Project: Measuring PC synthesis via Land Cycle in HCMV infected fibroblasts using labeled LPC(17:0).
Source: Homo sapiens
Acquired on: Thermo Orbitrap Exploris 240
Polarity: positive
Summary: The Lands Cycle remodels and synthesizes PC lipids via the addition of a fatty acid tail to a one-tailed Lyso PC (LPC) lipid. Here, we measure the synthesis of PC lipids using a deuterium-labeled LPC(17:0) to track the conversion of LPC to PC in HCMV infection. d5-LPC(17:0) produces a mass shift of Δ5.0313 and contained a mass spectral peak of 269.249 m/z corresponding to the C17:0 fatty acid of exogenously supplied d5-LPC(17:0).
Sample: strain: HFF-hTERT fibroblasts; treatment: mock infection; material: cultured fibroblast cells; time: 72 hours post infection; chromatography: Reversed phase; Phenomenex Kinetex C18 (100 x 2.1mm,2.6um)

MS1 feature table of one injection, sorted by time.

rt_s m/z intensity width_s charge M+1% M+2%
397 469.329 8.2e4 13 - - -
397 732.554 7.6e4 14 - - -
397 916.590 5.7e4 4 - - -
397 733.458 5.6e4 4 - - -
398 688.491 4.3e5 8 1 44 -
398 710.472 1.9e5 10 1 46 -
398 871.697 1.7e5 4 - - -
398 794.491 1.5e5 12 1 44 -
398 764.520 7.7e4 9 1 51 -
398 713.547 6.4e4 7 - - -
399 712.491 2.3e5 6 1 37 -
399 447.347 1.9e5 17 - - -
399 282.279 7.2e4 3 - - -
399 734.472 7.2e4 4 - - -
400 907.527 4.3e5 6 1 65 -
400 790.247 2.2e5 4 1 67 36
400 373.044 1.8e5 5 - - -
400 975.515 1.2e5 6 - - -
400 357.013 1.2e5 3 - - -
400 834.527 9.6e4 11 - - -
400 401.075 8.0e4 3 - - -
400 454.374 6.4e4 7 - - -
400 558.421 5.0e4 4 - - -
400 341.018 5.0e5 4 1 37 -
400 638.655 2.6e5 5 1 62 -
400 1235.798 2.5e5 7 1 84 34
400 1257.780 1.3e5 7 1 63 -
400 624.640 1.2e5 3 - - -
400 402.208 9.3e4 11 - - -
400 964.684 9.1e4 5 - - -
400 225.043 8.4e4 6 - - -
400 638.499 7.8e4 6 - - -
400 906.258 6.6e4 15 - - -
400 828.610 6.4e4 25 - - -
401 933.546 4.5e5 4 1 60 40
401 766.558 3.4e5 4 1 43 -
401 771.514 3.2e5 4 1 54 -
401 651.534 2.4e5 5 - - -
401 955.527 1.6e5 4 1 56 -
401 618.512 1.4e5 3 - - -
401 277.180 8.9e4 6 - - -
401 700.252 6.3e4 19 - - -
402 553.389 4.2e5 5 1 41 -
402 707.531 2.2e5 12 - - -
402 720.554 1.0e5 7 - - -
403 762.506 5.3e5 8 1 53 -
403 721.460 3.6e5 3 - - -
403 988.683 3.3e5 5 1 68 -
403 925.515 2.1e5 3 - - -
404 572.488 6.8e5 12 1 36 -
404 715.574 4.9e5 8 - - -
404 999.514 2.8e5 6 - - -
404 676.491 1.9e5 6 - - -
404 661.527 1.7e5 5 - - -
404 550.353 1.5e5 6 - - -
404 978.759 1.1e5 7 - - -
404 683.509 8.5e4 3 - - -
404 957.526 7.6e4 4 - - -
404 551.370 5.1e5 10 - - -
404 799.545 2.4e5 5 - - -
404 794.589 2.1e5 4 - - -
404 809.572 1.7e5 4 - - -
404 422.217 8.7e4 25 - - -
405 1074.690 4.3e5 4 - - -
405 483.271 2.3e5 7 - - -
405 520.508 2.1e5 3 - - -
405 777.563 1.9e5 3 - - -
405 513.415 1.6e5 11 - - -
405 784.488 1.5e5 7 - - -
405 437.273 1.4e5 10 - - -
405 736.585 1.4e5 8 - - -
405 786.599 1.2e5 12 - - -
406 691.575 5.9e5 7 1 46 -
406 682.560 5.1e5 5 - - -
406 714.505 4.3e5 21 1 58 -
406 552.374 3.4e5 7 - - -
406 760.218 3.0e5 21 - - -
406 1283.795 2.6e5 7 - - -
406 767.541 2.4e5 14 - - -
406 802.490 2.2e5 6 - - -
406 611.184 2.1e5 13 - - -
406 251.164 1.8e5 7 - - -
407 855.513 4.4e5 8 1 40 -
407 861.530 4.2e5 9 1 63 -
407 897.545 4.2e5 4 1 71 -
407 800.579 3.1e5 7 - - -
407 721.546 2.8e5 12 - - -
407 875.563 2.7e5 3 1 50 -
407 759.550 2.2e5 6 2 71 -
407 829.043 2.1e5 6 - - -
407 771.549 2.1e5 9 - - -
407 716.577 1.9e5 7 - - -
407 826.594 1.8e5 9 - - -
408 783.515 6.0e5 9 - - -
408 787.526 5.7e5 9 1 47 -
408 653.550 3.8e5 5 1 65 -
408 612.519 3.3e5 11 - - -
408 743.586 2.9e5 6 - - -
408 791.037 2.8e5 5 - - -
408 557.452 2.7e5 6 - - -
408 395.226 2.6e5 39 - - -
408 504.404 2.1e5 8 - - -
408 520.363 2.0e5 22 - - -
408 825.481 1.9e5 7 - - -
408 923.500 1.8e5 11 - - -
408 1076.839 1.8e5 3 2 190 -
408 548.467 1.8e5 6 - - -
409 341.269 3.9e5 8 - - -
409 794.045 2.5e5 4 - - -
409 845.505 1.9e5 9 - - -
409 757.043 1.9e5 7 - - -
409 687.200 1.7e5 23 - - -
409 884.575 1.6e5 6 - - -
409 784.584 1.3e5 9 - - -
409 664.527 6.6e5 9 1 27 -
409 810.534 5.3e5 8 - - -
409 935.560 4.1e5 7 - - -
409 723.049 3.5e5 7 - - -
409 664.491 2.9e5 5 - - -
409 823.523 2.4e5 7 - - -
409 760.552 2.2e5 5 - - -
409 798.562 2.2e5 15 - - -
409 771.617 2.2e5 6 - - -
409 750.505 2.0e5 5 - - -
409 258.270 1.5e5 7 - - -
410 760.487 6.6e5 5 1 56 -
410 805.556 6.4e5 11 1 23 -
410 810.600 1.6e5 10 - - -
411 562.410 2.0e5 6 - - -
412 510.488 3.9e5 3 - - -
412 1249.814 3.0e5 4 - - -
412 423.381 1.7e5 3 - - -
412 414.270 1.6e5 8 - - -
412 371.265 1.3e5 7 - - -
413 532.470 3.5e5 3 - - -
413 806.491 2.6e5 15 1 67 -
413 400.181 2.3e5 10 - - -
413 651.567 1.9e5 7 - - -
413 835.587 1.2e5 7 - - -
413 785.512 4.5e5 15 - - -
413 381.167 2.0e5 8 - - -
414 998.287 4.8e5 4 1 95 59
414 636.496 2.3e5 13 - - -
414 854.568 1.7e5 10 - - -
415 802.535 6.2e5 9 1 39 -
415 796.506 5.3e5 8 1 49 -
415 441.225 5.1e5 60 - - -
415 792.553 4.4e5 12 - - -
415 766.595 2.2e5 10 - - -
415 837.496 1.6e5 6 - - -
415 366.373 1.5e5 6 - - -
415 736.488 1.4e5 8 - - -
415 894.604 1.1e5 6 - - -
415 702.562 1.1e5 7 - - -
415 899.560 7.9e4 4 - - -
416 399.178 6.3e5 91 - - -
416 613.514 4.0e5 5 1 31 -
416 668.582 3.6e5 7 1 61 -
416 751.571 3.5e5 7 1 58 -
416 811.529 3.5e5 24 - - -
416 368.389 3.5e5 4 - - -
416 735.572 3.3e5 8 - - -
416 530.420 2.8e5 11 - - -
416 453.394 2.7e5 11 - - -
416 668.618 2.4e5 7 - - -
416 835.528 2.2e5 11 - - -
416 569.477 2.1e5 6 - - -
416 1159.928 1.3e5 3 - - -
416 642.530 8.7e4 3 - - -
417 734.470 5.1e5 7 1 49 -
417 385.346 3.8e5 3 - - -
417 724.569 2.9e5 4 - - -
417 550.353 1.2e5 7 - - -
417 612.180 1.1e5 7 - - -
417 422.217 1.1e5 3 - - -
417 788.475 1.0e5 4 - - -
418 820.506 2.7e5 3 - - -
418 832.507 2.6e5 17 - - -
418 880.506 2.1e5 11 - - -
418 813.497 1.9e5 21 - - -
418 786.478 1.7e5 7 - - -
418 450.358 1.6e5 14 - - -
418 676.527 1.4e5 7 - - -
418 796.562 1.3e5 3 - - -
418 419.243 1.3e5 10 - - -
419 693.613 3.5e5 8 1 58 -
419 766.536 3.5e5 6 - - -
419 804.610 3.1e5 11 - - -
419 829.551 1.9e5 8 - - -
419 662.511 9.4e4 7 - - -
419 774.563 8.9e4 7 - - -
420 990.699 3.6e5 4 1 88 -
420 502.352 2.5e5 34 - - -
420 1001.530 2.0e5 3 - - -
420 688.527 1.8e5 9 - - -
421 677.582 5.7e5 9 1 57 -
421 1194.816 5.6e5 6 1 79 -
421 810.524 5.5e5 15 - - -
421 1488.890 4.6e5 5 1 69 -
421 558.485 4.5e5 3 - - -
